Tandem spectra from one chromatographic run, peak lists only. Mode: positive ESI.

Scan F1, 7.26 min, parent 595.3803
**vs (>60%)** 595.380
**s (25-60%)** 301.138 317.206 319.222
**m (5-25%)** 177.111 184.073 233.224 298.220 299.253 317.110 318.218 320.226 321.240 323.255
**w (<5%)** 109.104 232.842 263.237 265.043 279.229 316.886 338.285 447.401

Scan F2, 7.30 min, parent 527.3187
**vs (>60%)** 211.128 357.187 381.258 527.319
**s (25-60%)** 184.071
**m (5-25%)** 121.063 154.129 165.088 169.048 187.056 301.137 341.300 357.238 358.191 359.191 382.263 465.235
**w (<5%)** 147.081 185.074 247.202 286.308 291.228

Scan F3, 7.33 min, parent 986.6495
**vs (>60%)** 482.324 504.303
**s (25-60%)** 483.322
**m (5-25%)** 104.109 204.091 218.065 281.132 341.301 342.306 464.311 465.316 484.316 485.979 505.306 524.367 605.308 621.322 688.634 689.323 716.156 743.197 866.503

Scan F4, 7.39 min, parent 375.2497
**vs (>60%)** 375.250
**m (5-25%)** 95.051 100.079 105.033 125.056 127.090 149.112 157.062 173.100 184.075 194.093 195.105 207.061 249.109 253.061 283.259 284.274 292.266 339.020 355.185 373.223 373.319

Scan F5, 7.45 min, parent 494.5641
**vs (>60%)** 494.565
**m (5-25%)** 97.104 101.064 111.046 120.091 149.135 150.047 171.068 174.071 184.070 185.004 191.072 203.048 208.101 232.199 257.183 270.317 287.157 323.242 383.836 418.307 475.878

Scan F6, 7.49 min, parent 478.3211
**vs (>60%)** 478.321
**w (<5%)** 105.074 116.057 184.071 210.090 240.108 245.080 258.041 293.208 329.205 346.858 375.088 385.216 419.233 434.252 434.362 435.261 436.228 443.382 470.534 476.299 476.456

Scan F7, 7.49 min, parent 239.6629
**vs (>60%)** 204.119 218.134
**s (25-60%)** 151.088
**m (5-25%)** 97.066 109.102 119.061 119.087 159.126 160.063 161.096 165.103 168.061 174.118 181.072 186.913 188.097 189.099 190.100 196.103 198.224 203.114 219.135

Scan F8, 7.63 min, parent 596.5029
**vs (>60%)** 270.312
**s (25-60%)** 119.085
**m (5-25%)** 104.110 105.068 107.045 133.084 155.075 184.074 185.118 207.100 218.153 235.064 245.226 271.317 286.305 297.237 301.137 314.305 314.368 321.165 321.231 399.243

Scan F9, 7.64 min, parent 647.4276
**vs (>60%)** 321.238
**s (25-60%)** 322.240 349.177
**m (5-25%)** 152.045 177.164 184.072 186.077 233.048 264.260 313.213 319.256 323.206 339.170 347.290 348.178 350.188 351.189 365.141 377.263 429.733 459.167 508.411

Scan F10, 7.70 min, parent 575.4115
**vs (>60%)** 575.411
**s (25-60%)** 104.108 270.313
**m (5-25%)** 168.114 184.070 187.046 204.089 229.179 258.054 279.262 296.338 315.723 321.161 321.239 334.213 335.269 345.205 369.351 388.199 412.249 436.893 550.248

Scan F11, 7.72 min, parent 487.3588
**vs (>60%)** 487.359
**m (5-25%)** 103.128 108.091 110.943 149.137 175.051 191.047 240.025 244.216 249.099 253.194 261.122 286.305 290.237 293.164 330.889 386.974 415.403 436.386 446.271 447.368 450.400

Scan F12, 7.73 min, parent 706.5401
**vs (>60%)** 184.072
**m (5-25%)** 117.089 144.064 147.063 185.077 186.076 209.115 239.095 253.267 315.370 321.240 322.345 331.243 343.224 381.250 403.393 405.268 407.299 413.271 415.294 425.219 563.535

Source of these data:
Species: Homo sapiens
MS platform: maXis
Dose: pH 5.5
Treatment: culture in medium at set pH
Material: cystic fibrosis sputum
Clinical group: cystic fibrosis
Data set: WinCF pH Experiment Dec 2015
Tags: Cystic Fibrosis
